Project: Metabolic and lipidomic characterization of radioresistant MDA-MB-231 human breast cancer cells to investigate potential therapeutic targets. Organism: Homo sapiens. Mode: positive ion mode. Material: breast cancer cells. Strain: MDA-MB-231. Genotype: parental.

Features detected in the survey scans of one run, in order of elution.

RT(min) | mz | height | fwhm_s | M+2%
0.22 | 808.5 | 2.3e4 | 4 | -
0.22 | 773.0 | 2.1e4 | 4 | -
0.22 | 627.7 | 1.8e4 | 3 | -
0.22 | 622.4 | 1.6e4 | 6 | -
0.22 | 716.4 | 1.6e4 | 4 | -
0.22 | 562.6 | 2.0e4 | 3 | -
0.22 | 1038.8 | 1.8e4 | 3 | -
0.22 | 766.2 | 1.8e4 | 2 | -
0.22 | 733.5 | 3.4e4 | 5 | -
0.22 | 816.8 | 2.7e4 | 1 | -
0.22 | 612.3 | 2.6e4 | 3 | -
0.22 | 575.9 | 2.4e4 | 0 | -
0.22 | 783.5 | 2.3e4 | 7 | -
0.22 | 1073.2 | 2.2e4 | 2 | -
0.22 | 532.1 | 2.1e4 | 9 | -
0.22 | 796.5 | 2.0e4 | 18 | -
0.22 | 616.4 | 1.7e4 | 1 | -
0.23 | 814.7 | 2.5e4 | 7 | -
0.23 | 822.6 | 2.1e4 | 7 | -
0.23 | 704.5 | 1.9e4 | 6 | -
0.23 | 600.4 | 1.8e4 | 8 | -
0.23 | 642.7 | 1.8e4 | 1 | -
0.23 | 1037.7 | 2.0e4 | 2 | -
0.23 | 719.8 | 2.0e4 | 1 | -
0.23 | 684.8 | 1.7e4 | 5 | -
0.23 | 642.4 | 1.6e4 | 2 | -
0.23 | 632.7 | 1.6e4 | 3 | -
0.23 | 790.1 | 2.6e4 | 5 | -
0.23 | 746.2 | 2.0e4 | 2 | -
0.23 | 721.3 | 1.9e4 | 2 | -
0.23 | 623.3 | 1.8e4 | 11 | -
0.23 | 810.5 | 2.8e4 | 10 | -
0.23 | 706.5 | 2.7e4 | 7 | -
0.23 | 782.8 | 2.7e4 | 3 | -
0.23 | 703.7 | 2.4e4 | 2 | -
0.23 | 608.1 | 2.2e4 | 6 | -
0.23 | 522.3 | 2.2e4 | 15 | -
0.23 | 576.6 | 2.0e4 | 1 | -
0.23 | 1069.8 | 1.9e4 | 2 | -
0.23 | 813.5 | 1.9e4 | 5 | -
0.23 | 1039.8 | 1.8e4 | 2 | -
0.23 | 1028.5 | 1.8e4 | 1 | -
0.23 | 599.0 | 1.7e4 | 8 | -
0.23 | 750.3 | 1.6e4 | 2 | -
0.23 | 1040.2 | 1.6e4 | 8 | -
0.23 | 823.4 | 1.6e4 | 2 | -
0.23 | 985.7 | 2.7e4 | 3 | -
0.23 | 626.9 | 2.5e4 | 10 | -
0.23 | 821.1 | 2.4e4 | 7 | -
0.23 | 565.1 | 2.0e4 | 8 | -
0.23 | 782.1 | 1.9e4 | 3 | -
0.23 | 687.4 | 1.8e4 | 11 | -
0.23 | 1035.1 | 1.7e4 | 1 | -
0.23 | 693.3 | 1.7e4 | 3 | -
0.23 | 623.4 | 1.7e4 | 2 | -
0.23 | 718.9 | 1.6e4 | 3 | -
0.23 | 639.4 | 1.6e4 | 1 | -
0.24 | 608.5 | 2.8e4 | 4 | -
0.24 | 816.4 | 2.7e4 | 7 | -
0.24 | 895.6 | 2.5e4 | 6 | -
0.24 | 508.6 | 2.4e4 | 7 | -
0.24 | 775.2 | 2.3e4 | 5 | -
0.24 | 735.6 | 2.3e4 | 4 | -
0.24 | 641.5 | 1.9e4 | 1 | -
0.24 | 824.8 | 1.8e4 | 2 | -
0.24 | 702.4 | 1.6e4 | 1 | -
0.24 | 616.8 | 2.2e4 | 1 | -
0.24 | 1037.2 | 2.1e4 | 2 | -
0.24 | 794.7 | 2.1e4 | 7 | -
0.24 | 815.7 | 2.1e4 | 2 | -
0.24 | 770.5 | 2.0e4 | 3 | -
0.24 | 795.0 | 1.9e4 | 4 | -
0.24 | 827.2 | 1.6e4 | 1 | -
0.24 | 632.4 | 1.6e4 | 3 | -
0.24 | 842.6 | 1.6e4 | 4 | -
0.24 | 600.9 | 1.6e4 | 8 | -
0.24 | 1098.6 | 2.0e4 | 1 | -
0.24 | 504.6 | 2.0e4 | 3 | -
0.24 | 810.2 | 1.9e4 | 1 | -
0.24 | 1062.0 | 1.9e4 | 1 | -
0.24 | 1041.4 | 1.6e4 | 2 | -
0.24 | 532.2 | 2.7e4 | 8 | -
0.24 | 585.1 | 2.1e4 | 6 | -
0.24 | 703.3 | 2.0e4 | 6 | -
0.24 | 805.3 | 2.7e4 | 0 | -
0.24 | 611.8 | 2.2e4 | 2 | -
0.24 | 703.5 | 2.1e4 | 6 | -
0.24 | 624.1 | 2.1e4 | 12 | -
0.24 | 812.6 | 2.0e4 | 11 | -
0.24 | 1035.6 | 2.0e4 | 2 | -
0.24 | 836.1 | 1.7e4 | 5 | -
0.24 | 640.2 | 1.6e4 | 8 | -
0.24 | 1041.5 | 1.6e4 | 6 | -
0.25 | 721.4 | 2.7e4 | 2 | -
0.25 | 799.7 | 2.6e4 | 1 | -
0.25 | 744.5 | 1.8e4 | 6 | -
0.25 | 677.0 | 1.7e4 | 6 | -
0.25 | 1009.8 | 2.5e4 | 2 | -
0.25 | 735.6 | 2.0e4 | 1 | -
0.25 | 780.4 | 1.9e4 | 7 | -
0.25 | 831.3 | 1.8e4 | 5 | -
0.25 | 821.4 | 1.8e4 | 1 | -
0.25 | 536.9 | 1.8e4 | 1 | -
0.25 | 733.1 | 2.7e4 | 1 | -
0.25 | 718.5 | 2.5e4 | 6 | -
0.25 | 631.1 | 2.0e4 | 2 | -
0.25 | 607.6 | 1.9e4 | 1 | -
0.25 | 773.1 | 1.9e4 | 8 | -
0.25 | 623.6 | 1.6e4 | 7 | -
0.25 | 595.4 | 2.9e4 | 4 | -
0.25 | 834.0 | 2.1e4 | 3 | -
0.25 | 1073.0 | 2.0e4 | 6 | -
0.25 | 670.8 | 1.9e4 | 4 | -
0.25 | 986.5 | 1.8e4 | 2 | -
0.25 | 791.4 | 1.7e4 | 6 | -
0.25 | 777.5 | 1.7e4 | 1 | -
0.26 | 824.4 | 2.0e4 | 14 | -
0.26 | 610.0 | 3.3e4 | 8 | -
0.26 | 607.9 | 2.2e4 | 2 | -
0.26 | 747.5 | 2.2e4 | 11 | -
0.26 | 730.6 | 1.9e4 | 9 | -
0.26 | 705.9 | 1.8e4 | 3 | -
0.26 | 1085.5 | 1.7e4 | 3 | -
0.26 | 671.3 | 1.7e4 | 3 | -
0.26 | 809.4 | 2.3e4 | 2 | -
0.26 | 1035.3 | 2.0e4 | 1 | -
0.26 | 686.1 | 1.6e4 | 1 | -
0.26 | 818.0 | 3.5e4 | 4 | -
0.26 | 611.8 | 2.5e4 | 4 | -
0.26 | 895.3 | 2.1e4 | 2 | -
0.26 | 614.9 | 2.0e4 | 10 | -
0.26 | 613.8 | 1.9e4 | 4 | -
0.26 | 640.8 | 1.8e4 | 5 | -
0.26 | 627.5 | 1.7e4 | 5 | -
0.26 | 790.9 | 1.7e4 | 3 | -
0.26 | 690.5 | 1.6e4 | 4 | -
0.26 | 776.0 | 2.8e4 | 1 | -
0.26 | 798.9 | 2.1e4 | 4 | -
0.26 | 792.4 | 1.9e4 | 5 | -
0.26 | 1038.5 | 1.7e4 | 1 | -
0.26 | 1020.3 | 1.6e4 | 0 | -
0.27 | 590.8 | 1.9e4 | 7 | -
0.27 | 1035.8 | 1.8e4 | 8 | -
0.27 | 632.8 | 1.8e4 | 7 | -
0.27 | 1056.7 | 1.7e4 | 5 | -
0.27 | 616.0 | 1.6e4 | 1 | -
0.27 | 467.1 | 1.6e4 | 3 | -
0.27 | 836.4 | 1.6e4 | 1 | -
0.27 | 775.0 | 2.7e4 | 8 | -
0.27 | 1041.0 | 2.0e4 | 3 | -
0.27 | 822.0 | 1.9e4 | 8 | -
0.27 | 537.2 | 1.8e4 | 5 | -
0.27 | 1027.0 | 1.8e4 | 6 | -
0.27 | 586.0 | 1.6e4 | 3 | -
0.27 | 774.5 | 2.5e4 | 8 | -
0.27 | 1013.9 | 2.5e4 | 2 | -
0.27 | 772.6 | 2.1e4 | 9 | -
0.27 | 759.7 | 3.2e4 | 1 | -
0.27 | 986.3 | 2.1e4 | 4 | -
0.27 | 831.9 | 1.9e4 | 7 | -
0.27 | 735.4 | 1.9e4 | 7 | -
0.27 | 580.1 | 1.7e4 | 11 | -
0.27 | 748.4 | 2.4e4 | 5 | -
0.27 | 1037.7 | 1.8e4 | 3 | -
0.28 | 758.0 | 2.8e4 | 5 | -
0.28 | 593.4 | 2.0e4 | 1 | -
0.28 | 704.8 | 1.9e4 | 2 | -
0.28 | 811.4 | 1.7e4 | 5 | -
0.28 | 1057.6 | 1.7e4 | 5 | -
0.28 | 836.9 | 1.6e4 | 2 | -
0.28 | 703.5 | 2.5e4 | 3 | -
0.28 | 623.3 | 1.7e4 | 1 | -
0.28 | 1015.1 | 1.6e4 | 4 | -
0.28 | 719.4 | 3.1e4 | 3 | -
0.28 | 782.8 | 2.4e4 | 1 | -
0.28 | 808.6 | 2.4e4 | 7 | -
0.28 | 834.6 | 2.2e4 | 28 | -
0.28 | 686.0 | 2.1e4 | 5 | -
0.28 | 896.3 | 2.0e4 | 10 | -
0.28 | 1064.7 | 1.8e4 | 1 | -
0.28 | 793.3 | 1.8e4 | 8 | -
0.28 | 773.4 | 1.8e4 | 5 | -
0.28 | 705.4 | 1.7e4 | 5 | -
0.28 | 796.8 | 1.7e4 | 2 | -
0.28 | 826.6 | 1.6e4 | 1 | -
0.28 | 816.2 | 2.4e4 | 3 | -
0.28 | 750.3 | 2.0e4 | 6 | -
0.28 | 606.9 | 1.8e4 | 6 | -
0.28 | 625.1 | 2.2e4 | 4 | -
0.28 | 776.2 | 2.0e4 | 15 | -
0.28 | 754.4 | 1.8e4 | 5 | -
0.28 | 615.8 | 1.7e4 | 9 | -
0.28 | 598.2 | 1.6e4 | 9 | -
0.28 | 1083.2 | 1.6e4 | 1 | -
0.29 | 797.8 | 2.0e4 | 9 | -
0.29 | 769.5 | 1.7e4 | 3 | -
0.29 | 826.2 | 1.7e4 | 9 | -
0.29 | 642.1 | 1.6e4 | 2 | -
0.29 | 789.4 | 2.7e4 | 2 | -
0.29 | 585.2 | 2.0e4 | 2 | -
0.29 | 815.6 | 1.9e4 | 2 | -
0.29 | 813.5 | 1.9e4 | 6 | -
0.29 | 480.5 | 1.8e4 | 2 | -
0.29 | 609.1 | 3.2e4 | 9 | -
0.29 | 816.7 | 2.9e4 | 2 | -
0.29 | 704.4 | 2.4e4 | 3 | -
0.29 | 744.5 | 2.4e4 | 5 | -
0.29 | 687.3 | 1.7e4 | 13 | -
0.29 | 1009.9 | 3.0e4 | 5 | -
0.29 | 564.2 | 2.6e4 | 11 | -
0.29 | 721.3 | 2.4e4 | 6 | -
0.29 | 747.4 | 2.1e4 | 4 | -
0.29 | 832.1 | 2.0e4 | 11 | -
0.29 | 1037.4 | 2.0e4 | 3 | -
0.29 | 775.7 | 1.9e4 | 4 | -
0.29 | 1015.3 | 1.6e4 | 5 | -
0.29 | 593.1 | 3.0e4 | 7 | -
0.29 | 613.1 | 2.2e4 | 8 | -
0.29 | 1169.3 | 2.0e4 | 4 | -
0.29 | 836.3 | 2.0e4 | 10 | -
0.29 | 782.2 | 1.6e4 | 2 | -
0.30 | 799.9 | 3.1e4 | 3 | -
0.30 | 718.6 | 2.6e4 | 1 | -
0.30 | 685.1 | 2.0e4 | 6 | -
0.30 | 768.7 | 2.0e4 | 1 | -
0.30 | 625.9 | 1.7e4 | 1 | -
0.30 | 596.5 | 1.6e4 | 2 | -
0.30 | 733.5 | 3.5e4 | 4 | -
0.30 | 832.8 | 2.7e4 | 9 | -
0.30 | 630.9 | 2.0e4 | 2 | -
0.30 | 730.6 | 1.9e4 | 3 | -
0.30 | 1071.8 | 1.7e4 | 2 | -
0.30 | 1168.4 | 1.6e4 | 3 | -
0.30 | 734.6 | 3.2e4 | 8 | -
0.30 | 600.7 | 1.8e4 | 2 | -
0.30 | 616.4 | 1.7e4 | 11 | -
0.30 | 639.5 | 1.7e4 | 2 | -
0.30 | 791.8 | 1.7e4 | 4 | -
0.30 | 804.8 | 3.5e4 | 5 | -
0.30 | 508.6 | 3.2e4 | 4 | -
0.30 | 897.2 | 2.3e4 | 3 | -
0.30 | 613.3 | 2.1e4 | 1 | -
0.30 | 1055.1 | 1.7e4 | 1 | -
0.30 | 815.0 | 2.9e4 | 4 | -
0.30 | 985.2 | 2.8e4 | 8 | -
0.30 | 817.1 | 2.6e4 | 8 | -
0.30 | 625.0 | 2.4e4 | 13 | -
0.30 | 1032.8 | 1.9e4 | 3 | -
0.30 | 748.6 | 1.9e4 | 7 | -
0.30 | 626.0 | 1.9e4 | 19 | -
0.30 | 590.5 | 1.7e4 | 3 | -
0.30 | 752.4 | 1.6e4 | 5 | -
0.31 | 592.9 | 3.2e4 | 12 | -
0.31 | 759.7 | 2.7e4 | 4 | -
0.31 | 504.7 | 2.0e4 | 3 | -
0.31 | 480.5 | 1.9e4 | 2 | -
0.31 | 1041.7 | 1.8e4 | 8 | -
0.31 | 522.4 | 1.7e4 | 2 | -
0.31 | 598.7 | 1.6e4 | 6 | -
0.31 | 643.9 | 1.6e4 | 2 | -
0.31 | 895.7 | 3.2e4 | 8 | -
0.31 | 762.1 | 3.0e4 | 6 | -
0.31 | 759.4 | 2.8e4 | 10 | -
0.31 | 798.5 | 2.3e4 | 2 | -
0.31 | 811.6 | 2.1e4 | 8 | -
0.31 | 822.8 | 2.1e4 | 12 | -
0.31 | 504.5 | 2.0e4 | 6 | -
0.31 | 984.4 | 1.8e4 | 5 | -
0.31 | 825.8 | 1.7e4 | 9 | -
0.31 | 799.4 | 2.1e4 | 4 | -
0.31 | 822.5 | 2.1e4 | 4 | -
0.31 | 772.6 | 2.1e4 | 13 | -
0.31 | 614.1 | 2.0e4 | 4 | -
0.31 | 796.0 | 1.9e4 | 6 | -
0.31 | 590.7 | 1.7e4 | 2 | -
0.31 | 538.2 | 1.7e4 | 1 | -
0.31 | 598.9 | 1.6e4 | 2 | -
0.31 | 895.3 | 2.5e4 | 4 | -
0.31 | 810.5 | 2.2e4 | 6 | -
0.31 | 986.6 | 2.1e4 | 2 | -
0.31 | 747.0 | 1.7e4 | 1 | -
0.31 | 616.2 | 1.6e4 | 8 | -
0.31 | 820.4 | 3.5e4 | 3 | -
0.31 | 594.4 | 3.1e4 | 1 | -
0.31 | 768.5 | 2.7e4 | 7 | -
0.31 | 793.3 | 2.3e4 | 1 | -
0.31 | 703.8 | 1.9e4 | 3 | -
0.31 | 671.2 | 1.9e4 | 4 | -
0.31 | 1033.5 | 1.6e4 | 4 | -
0.32 | 611.3 | 2.8e4 | 1 | -
0.32 | 615.2 | 2.0e4 | 5 | -
0.32 | 1036.8 | 1.9e4 | 14 | -
0.32 | 763.6 | 1.9e4 | 8 | -
0.32 | 1008.4 | 1.8e4 | 3 | -
0.32 | 580.6 | 1.7e4 | 6 | -
0.32 | 754.6 | 1.7e4 | 2 | -
0.32 | 671.6 | 1.7e4 | 8 | -
0.32 | 826.6 | 1.6e4 | 2 | -
0.32 | 850.0 | 1.6e4 | 1 | -
0.32 | 580.7 | 1.6e4 | 13 | -
0.32 | 822.2 | 2.2e4 | 5 | -
0.32 | 606.8 | 1.9e4 | 10 | -
0.32 | 688.0 | 1.8e4 | 4 | -
0.32 | 806.5 | 1.8e4 | 10 | -
0.32 | 1168.2 | 1.7e4 | 8 | -
0.32 | 1038.1 | 1.6e4 | 2 | -
0.32 | 798.9 | 3.1e4 | 3 | -
0.32 | 985.8 | 2.0e4 | 5 | -
0.32 | 686.1 | 2.0e4 | 4 | -
0.32 | 1034.3 | 2.0e4 | 3 | -
0.32 | 622.8 | 1.9e4 | 7 | -
0.32 | 809.6 | 1.9e4 | 2 | -
0.32 | 811.7 | 1.7e4 | 5 | -
0.32 | 830.9 | 1.7e4 | 6 | -
0.32 | 896.9 | 1.7e4 | 2 | -
0.32 | 676.3 | 1.6e4 | 8 | -
0.32 | 596.0 | 2.7e4 | 9 | -
0.32 | 564.2 | 2.7e4 | 6 | -
0.32 | 776.8 | 1.9e4 | 1 | -
0.32 | 480.6 | 1.7e4 | 3 | -
0.32 | 835.4 | 1.6e4 | 5 | -
0.32 | 823.7 | 1.6e4 | 13 | -
0.33 | 818.0 | 2.8e4 | 5 | -
0.33 | 783.6 | 2.6e4 | 5 | -
0.33 | 577.1 | 2.5e4 | 8 | -
0.33 | 1035.6 | 2.3e4 | 2 | -
0.33 | 624.1 | 1.9e4 | 8 | -
0.33 | 641.9 | 1.7e4 | 13 | -
0.33 | 1042.6 | 1.7e4 | 4 | -
0.33 | 1057.4 | 1.6e4 | 1 | -
0.33 | 626.3 | 2.1e4 | 2 | -
0.33 | 794.6 | 2.0e4 | 4 | -
0.33 | 537.1 | 1.8e4 | 7 | -
0.33 | 639.4 | 1.6e4 | 1 | -
0.33 | 591.8 | 1.6e4 | 7 | -
0.33 | 799.9 | 3.1e4 | 3 | -
0.33 | 784.2 | 2.7e4 | 4 | -
0.33 | 704.5 | 2.4e4 | 3 | -
0.33 | 794.3 | 1.9e4 | 7 | -
0.33 | 1071.0 | 1.6e4 | 4 | -
0.33 | 775.3 | 2.4e4 | 7 | -
0.33 | 703.4 | 2.1e4 | 6 | -
0.33 | 1169.4 | 2.0e4 | 2 | -
0.33 | 718.2 | 1.9e4 | 2 | -
0.33 | 564.9 | 1.7e4 | 12 | -
0.33 | 825.4 | 1.6e4 | 2 | -
0.33 | 833.2 | 2.7e4 | 4 | -
0.33 | 809.7 | 2.1e4 | 1 | -
0.33 | 896.5 | 2.1e4 | 14 | -
0.33 | 1036.2 | 1.9e4 | 4 | -
0.33 | 590.6 | 1.7e4 | 3 | -
0.33 | 642.6 | 1.6e4 | 5 | -
0.34 | 789.9 | 2.9e4 | 15 | -
0.34 | 576.8 | 2.9e4 | 7 | -
0.34 | 815.2 | 2.3e4 | 9 | -
0.34 | 780.4 | 1.7e4 | 10 | -
0.34 | 812.5 | 1.6e4 | 8 | -
0.34 | 706.5 | 2.6e4 | 4 | -
0.34 | 895.9 | 2.3e4 | 7 | -
0.34 | 774.6 | 2.1e4 | 4 | -
0.34 | 707.5 | 1.9e4 | 7 | -
0.34 | 564.4 | 1.7e4 | 1 | -
0.34 | 836.5 | 1.7e4 | 3 | -
0.34 | 791.7 | 1.6e4 | 2 | -
0.34 | 633.1 | 1.6e4 | 6 | -
0.34 | 782.5 | 3.2e4 | 4 | -
0.34 | 763.0 | 2.1e4 | 1 | -
0.34 | 626.1 | 1.8e4 | 5 | -
0.34 | 1040.9 | 1.8e4 | 3 | -
0.34 | 685.1 | 1.7e4 | 6 | -
0.34 | 1169.3 | 2.1e4 | 5 | -
0.34 | 1042.0 | 2.1e4 | 7 | -
0.34 | 684.1 | 2.1e4 | 7 | -
0.34 | 831.2 | 2.1e4 | 3 | -
0.34 | 834.9 | 2.1e4 | 13 | -
0.34 | 730.6 | 2.0e4 | 2 | -
0.34 | 744.5 | 1.9e4 | 5 | -
0.34 | 1044.5 | 1.8e4 | 6 | -
0.34 | 718.5 | 2.5e4 | 4 | -
0.34 | 782.9 | 2.3e4 | 3 | -
0.34 | 772.6 | 2.1e4 | 8 | -
0.34 | 777.2 | 2.1e4 | 3 | -
0.34 | 792.6 | 1.9e4 | 9 | -
0.34 | 611.6 | 1.9e4 | 4 | -
0.34 | 641.5 | 1.8e4 | 12 | -
0.34 | 770.5 | 1.7e4 | 6 | -
0.35 | 609.1 | 3.5e4 | 6 | -
0.35 | 734.5 | 3.1e4 | 5 | -
0.35 | 626.9 | 2.6e4 | 13 | -
0.35 | 607.8 | 2.4e4 | 5 | -
0.35 | 832.0 | 2.4e4 | 6 | -
0.35 | 720.0 | 2.1e4 | 2 | -
0.35 | 828.5 | 1.6e4 | 3 | -
0.35 | 615.7 | 1.6e4 | 1 | -
0.35 | 805.8 | 2.5e4 | 7 | -
0.35 | 833.2 | 2.5e4 | 17 | -
0.35 | 532.0 | 2.1e4 | 5 | -
0.35 | 797.0 | 2.1e4 | 12 | -
0.35 | 1068.8 | 1.8e4 | 1 | -
0.35 | 777.4 | 1.7e4 | 3 | -
